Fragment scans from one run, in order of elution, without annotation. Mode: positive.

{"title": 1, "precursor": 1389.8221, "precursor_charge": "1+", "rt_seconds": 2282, "peaks": {"307.3499": 339, "624.4865": 195, "664.7018": 390, "679.4526": 197, "723.8640": 194, "764.9120": 198, "774.4522": 205, "823.7186": 180, "831.1154": 203, "839.5989": 372, "955.9486": 306, "1028.8950": 224, "1081.7151": 338, "1237.9279": 207, "1247.7294": 657, "1264.4768": 202, "1302.8422": 275, "1345.3893": 334, "1358.0035": 725, "1372.0782": 999, "1372.9794": 548, "1375.0505": 841}}

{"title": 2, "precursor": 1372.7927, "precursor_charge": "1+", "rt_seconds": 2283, "peaks": {"431.1992": 220, "700.3872": 237, "791.5614": 177, "908.6044": 250, "1032.5513": 162, "1044.7267": 268, "1115.7731": 364, "1118.4955": 152, "1170.8273": 237, "1190.1622": 226, "1208.6622": 330, "1240.3289": 157, "1272.7604": 234, "1275.2957": 149, "1285.8971": 184, "1299.3447": 230, "1310.7483": 230, "1323.1721": 139, "1329.2441": 267, "1337.7529": 173, "1338.8441": 228, "1355.0428": 999}}

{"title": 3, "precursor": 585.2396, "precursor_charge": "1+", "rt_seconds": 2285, "peaks": {"211.2102": 188, "340.0481": 115, "566.6867": 40, "568.1904": 999}}

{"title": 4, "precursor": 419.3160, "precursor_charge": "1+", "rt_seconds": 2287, "peaks": {"85.1217": 219, "127.0704": 602, "149.0377": 85, "273.8604": 26, "275.1635": 999, "293.2041": 405}}

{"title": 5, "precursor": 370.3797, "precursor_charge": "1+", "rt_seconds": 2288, "peaks": {"93.1118": 75, "102.1414": 124, "106.1075": 79, "142.1196": 143, "175.2286": 114, "202.0555": 65, "213.9384": 87, "228.1380": 67, "239.2406": 92, "243.2562": 142, "258.2683": 65, "267.1448": 68, "291.2978": 61, "298.3244": 96, "307.3594": 263, "310.2075": 228, "326.3969": 172, "328.4057": 828, "335.4149": 84, "338.3639": 91, "342.4237": 999, "353.4369": 475}}

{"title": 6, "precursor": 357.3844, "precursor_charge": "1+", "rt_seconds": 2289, "peaks": {"85.1108": 31, "115.0427": 238, "123.0959": 36, "187.1931": 29, "189.1976": 30, "209.1942": 31, "211.2656": 34, "227.0633": 143, "245.2236": 479, "246.2935": 57, "283.2456": 65, "299.2533": 34, "301.3145": 81, "314.1741": 66, "315.2637": 72, "321.3892": 77, "329.3977": 53, "339.3756": 999, "340.3799": 191, "341.2654": 75, "348.9460": 85}}

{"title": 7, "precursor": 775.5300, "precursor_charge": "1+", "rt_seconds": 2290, "peaks": {"95.0857": 25, "99.0806": 29, "109.1013": 27, "124.9999": 24, "184.0733": 999, "185.0769": 163, "186.0776": 59, "275.2006": 68, "276.2039": 49, "293.2112": 464, "294.2147": 333, "310.3102": 22, "311.3152": 21, "336.2536": 24, "341.3048": 56, "342.3083": 56, "367.2476": 37, "368.2511": 45, "616.5007": 23, "633.5075": 42, "634.5123": 793}}

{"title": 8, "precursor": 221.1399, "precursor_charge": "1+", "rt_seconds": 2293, "peaks": {"99.1167": 105, "99.8718": 47, "104.1439": 169, "126.9701": 68, "133.1686": 84, "143.1559": 27, "150.1665": 35, "164.1220": 55, "165.1046": 999, "177.1769": 210, "185.0896": 94, "189.9563": 47, "193.1989": 181}}

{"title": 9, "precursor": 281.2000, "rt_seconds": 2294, "peaks": {"149.0959": 61, "150.1095": 98, "151.0882": 117, "154.9966": 31, "183.2067": 22, "193.2484": 45, "206.2297": 426, "207.1672": 999, "208.0394": 50, "221.2307": 105, "225.2446": 48, "263.3299": 638, "264.3328": 72}}

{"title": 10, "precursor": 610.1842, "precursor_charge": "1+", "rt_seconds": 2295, "peaks": {"149.0449": 168, "167.0556": 35, "184.0735": 31, "221.0842": 279, "225.0432": 21, "239.0948": 136, "266.9999": 40, "281.0515": 137, "283.2638": 44, "285.0099": 276, "299.0620": 190, "344.9761": 49, "355.0701": 999, "400.9846": 108, "415.0371": 86, "418.9962": 64}}

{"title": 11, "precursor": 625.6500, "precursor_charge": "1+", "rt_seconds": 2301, "peaks": {"312.3836": 999, "314.3744": 955, "315.1747": 22, "607.5776": 29, "608.4683": 27}}

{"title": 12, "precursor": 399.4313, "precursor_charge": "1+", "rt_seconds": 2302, "peaks": {"101.0598": 380, "111.0442": 999, "121.0684": 141, "129.0547": 534, "152.1109": 147, "175.1114": 151, "199.0730": 435, "199.0913": 122, "247.1534": 180, "267.0644": 144, "275.0692": 162, "312.3243": 391, "381.3180": 218, "381.3826": 188}}

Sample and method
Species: Mus musculus; MERS coronavirus
MS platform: LTQ Orbitrap Velos
Study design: Lipidomics of lungs from hDPP4 transgenic mice infected with mouse-adapted icMERS-CoV at two doses, compared with mock-infected controls, sampled on days 2, 4 and 7. The study is part of a multi-omics compendium of host responses to viral infection.
Treatment: icMERS-CoV MA1 infection, 5x10^4 pfu
Time: day 2
Material: lung
Method: lipidomics LC-MS/MS positive mode, LTQ Orbitrap Velos, HSS T3
Dose: 5x10^4 pfu
Strain: C57BL/6J-hDPP4
Project: Mouse lung lipidome response to an icMERS coronavirus MM001
Tags: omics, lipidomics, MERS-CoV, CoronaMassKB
